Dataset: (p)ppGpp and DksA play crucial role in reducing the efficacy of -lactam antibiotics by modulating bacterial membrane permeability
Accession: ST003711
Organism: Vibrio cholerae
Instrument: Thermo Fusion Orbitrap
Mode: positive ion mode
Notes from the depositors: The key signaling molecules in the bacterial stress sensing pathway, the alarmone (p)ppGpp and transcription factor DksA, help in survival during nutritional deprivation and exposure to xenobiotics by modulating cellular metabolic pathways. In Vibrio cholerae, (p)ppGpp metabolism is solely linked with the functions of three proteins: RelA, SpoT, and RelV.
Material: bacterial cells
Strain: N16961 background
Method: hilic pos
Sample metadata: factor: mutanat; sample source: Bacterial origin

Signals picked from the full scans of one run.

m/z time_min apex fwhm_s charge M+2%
495.6008 1.49 5.3e3 11 - -
202.2165 1.52 4.6e4 16 1 -
195.1227 1.52 3.0e4 18 - -
297.1326 1.52 2.3e4 23 - -
138.9383 1.52 2.0e4 28 - -
412.6206 1.52 1.9e4 16 - -
138.0914 1.52 1.3e4 16 - -
618.4447 1.52 9.7e3 11 - -
347.7358 1.52 7.9e3 11 - -
143.1179 1.52 7.9e3 57 - -
164.9351 1.52 7.8e3 11 - -
220.2166 1.52 7.2e3 20 - -
166.0863 1.52 6.5e3 35 - -
203.0855 1.52 5.4e3 42 - -
313.2140 1.55 2.9e4 28 1 -
486.5531 1.55 1.9e4 14 - -
396.6466 1.55 1.9e4 14 - -
244.7869 1.55 1.6e4 16 - -
122.9246 1.55 1.6e4 14 - -
484.5559 1.55 1.5e4 14 - -
318.7196 1.55 1.5e4 18 - -
139.9147 1.55 1.4e4 14 - -
123.0554 1.55 1.3e4 19 - -
488.5505 1.55 1.3e4 11 - -
151.0965 1.55 1.1e4 16 - -
558.4885 1.55 1.1e4 11 - -
472.5767 1.55 1.1e4 12 - -
134.0812 1.55 1.1e4 12 - -
546.5093 1.55 1.0e4 11 - -
437.6421 1.55 9.0e3 11 - -
452.6080 1.55 8.2e3 14 - -
528.5379 1.55 7.0e3 11 - -
197.0687 1.55 6.9e3 9 - -
345.7385 1.55 6.8e3 11 - -
282.2792 1.55 6.8e3 14 - -
202.1074 1.55 6.6e3 9 - -
505.1835 1.55 6.6e3 14 - -
184.1444 1.55 6.5e3 14 - -
202.1802 1.55 6.0e3 21 - -
300.2646 1.55 5.9e3 12 - -
